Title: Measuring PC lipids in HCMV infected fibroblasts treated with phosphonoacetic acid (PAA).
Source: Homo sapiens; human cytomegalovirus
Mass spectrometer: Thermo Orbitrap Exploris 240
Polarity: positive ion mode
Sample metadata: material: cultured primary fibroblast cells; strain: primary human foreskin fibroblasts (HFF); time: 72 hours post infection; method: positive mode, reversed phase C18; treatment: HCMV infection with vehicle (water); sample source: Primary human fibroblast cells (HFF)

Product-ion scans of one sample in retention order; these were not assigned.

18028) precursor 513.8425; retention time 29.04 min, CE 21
strong (>30%): 55.0217 75.9153 125.9932 130.8767 450.6629

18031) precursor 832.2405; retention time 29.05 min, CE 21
strong (>30%): 355.0699 832.2397
medium (5-30%): 203.0856 221.0849 239.0955 281.0511 299.0616 359.0300 415.0366 429.0889
weak (<5%): 258.2119 349.8588 410.4673 501.1674 564.1884

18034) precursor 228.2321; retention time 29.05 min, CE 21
strong (>30%): 228.2321
medium (5-30%): 65.0266 103.0809

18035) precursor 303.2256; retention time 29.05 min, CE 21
strong (>30%): 67.9313 72.0934 102.1277 279.2435

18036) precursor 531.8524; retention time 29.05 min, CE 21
strong (>30%): 203.0851
medium (5-30%): 164.1352 196.0576 225.1671 331.0426 351.9607

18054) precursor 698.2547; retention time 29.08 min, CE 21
strong (>30%): 149.0452 221.0848 225.0430 239.0949 299.0615 369.1218 698.2549
medium (5-30%): 118.0849 188.9260 280.0022 320.0106 387.8665 407.4904 523.1708 533.6129 565.0803 657.2897

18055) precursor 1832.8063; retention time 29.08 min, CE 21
strong (>30%): 157.1382 158.7603 254.6972 290.7514 536.9913 583.0048 1108.8348 1566.8156

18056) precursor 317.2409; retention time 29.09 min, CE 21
strong (>30%): 102.1278
medium (5-30%): 53.1641 56.3508 56.6313 58.1973 138.6809 244.3374 289.8423

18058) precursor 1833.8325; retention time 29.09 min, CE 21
strong (>30%): 167.9555 202.0898 237.0540 237.6180 277.1263 892.4510 1274.5778 1624.1592

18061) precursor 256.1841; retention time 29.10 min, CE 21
strong (>30%): 256.1842
medium (5-30%): 194.0093
weak (<5%): 57.8956 65.0236 80.9374 84.0740 101.0760

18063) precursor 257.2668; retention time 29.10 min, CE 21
strong (>30%): 257.2670
medium (5-30%): 114.9292 127.1659 193.0070 205.1517

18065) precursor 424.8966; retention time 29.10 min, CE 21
strong (>30%): 84.0669 103.1169 133.0867 158.9642 202.0897 334.9838

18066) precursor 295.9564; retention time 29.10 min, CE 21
strong (>30%): 90.9767 125.1074 203.0855 207.1856
medium (5-30%): 58.9288 58.9508 73.0076 258.1069

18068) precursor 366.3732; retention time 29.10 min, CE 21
strong (>30%): 203.0854 366.3746
medium (5-30%): 83.9504 135.8475 147.0432 237.2039

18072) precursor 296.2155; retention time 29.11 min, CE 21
strong (>30%): 207.1854 296.2157
medium (5-30%): 90.9768 104.0844 125.1073 206.8463

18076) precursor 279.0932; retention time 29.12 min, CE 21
strong (>30%): 149.0233 167.0338 279.0923
medium (5-30%): 57.0699 71.0372 130.1734 251.0709 252.2299 256.2952

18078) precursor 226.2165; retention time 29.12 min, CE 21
strong (>30%): 226.2167
medium (5-30%): 154.1592

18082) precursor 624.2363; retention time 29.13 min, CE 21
strong (>30%): 295.1043 624.2343
medium (5-30%): 115.0617 209.0704 214.0973 221.0842 227.9342 230.8908 244.7753 278.9637 397.6542

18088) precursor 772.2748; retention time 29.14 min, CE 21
strong (>30%): 203.0851
medium (5-30%): 91.9999 101.9393 160.0902 167.8888 170.9811 171.8804 187.9026 212.0730 225.0438 253.2653 256.8766 272.1890 320.0396 474.9994 772.2701

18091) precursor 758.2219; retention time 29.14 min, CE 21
strong (>30%): 299.0613 758.2211
medium (5-30%): 149.0448 221.0847 281.0505 341.0177 355.0702 359.0284 415.0353 429.0883 503.1064
weak (<5%): 225.0434 239.0949 285.0090 344.9766 378.6691 556.2405

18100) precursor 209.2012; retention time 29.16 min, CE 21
strong (>30%): 209.2012
medium (5-30%): 202.0779
weak (<5%): 115.0307 149.0233 203.0844

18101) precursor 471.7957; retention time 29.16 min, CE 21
strong (>30%): 202.0779
medium (5-30%): 70.9867 175.2076 184.7815 203.0854 203.2594 241.2500 245.1235 293.3589 437.0393

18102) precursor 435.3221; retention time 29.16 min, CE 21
strong (>30%): 202.0774
medium (5-30%): 68.0750 73.0091 119.0276 203.0851 353.8774 394.4581 410.3522

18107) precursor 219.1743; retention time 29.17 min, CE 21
strong (>30%): 202.0778 219.1744
medium (5-30%): 177.0910 203.0854

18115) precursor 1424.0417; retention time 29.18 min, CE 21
strong (>30%): 202.0777
medium (5-30%): 199.1584 203.0859 329.3097 363.0618 419.7449 610.1497 856.8501 1254.1462

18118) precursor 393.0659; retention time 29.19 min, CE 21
strong (>30%): 57.0701 71.0856 142.1669 149.0234 150.0271 156.1794 171.1772 308.9722 393.0679

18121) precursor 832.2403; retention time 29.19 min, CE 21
strong (>30%): 203.0854 355.0699 832.2398
medium (5-30%): 149.0447 221.0849 239.0961 281.0516 299.0615 359.0297 415.0376 429.0900
weak (<5%): 193.8164 375.7047 417.4157 487.6862 565.3110 572.7946

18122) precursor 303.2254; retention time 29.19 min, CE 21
strong (>30%): 102.1278 241.1290 243.0453
medium (5-30%): 53.9618 54.9357 62.9998 122.8424 134.1299 173.2195 180.8958

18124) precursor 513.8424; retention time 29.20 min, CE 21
strong (>30%): 203.0856
medium (5-30%): 93.9894 171.1209 214.7880

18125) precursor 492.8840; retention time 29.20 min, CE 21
strong (>30%): 102.1277
medium (5-30%): 56.0475 111.0496 140.9940 141.0641 158.9640 166.9252 314.2142
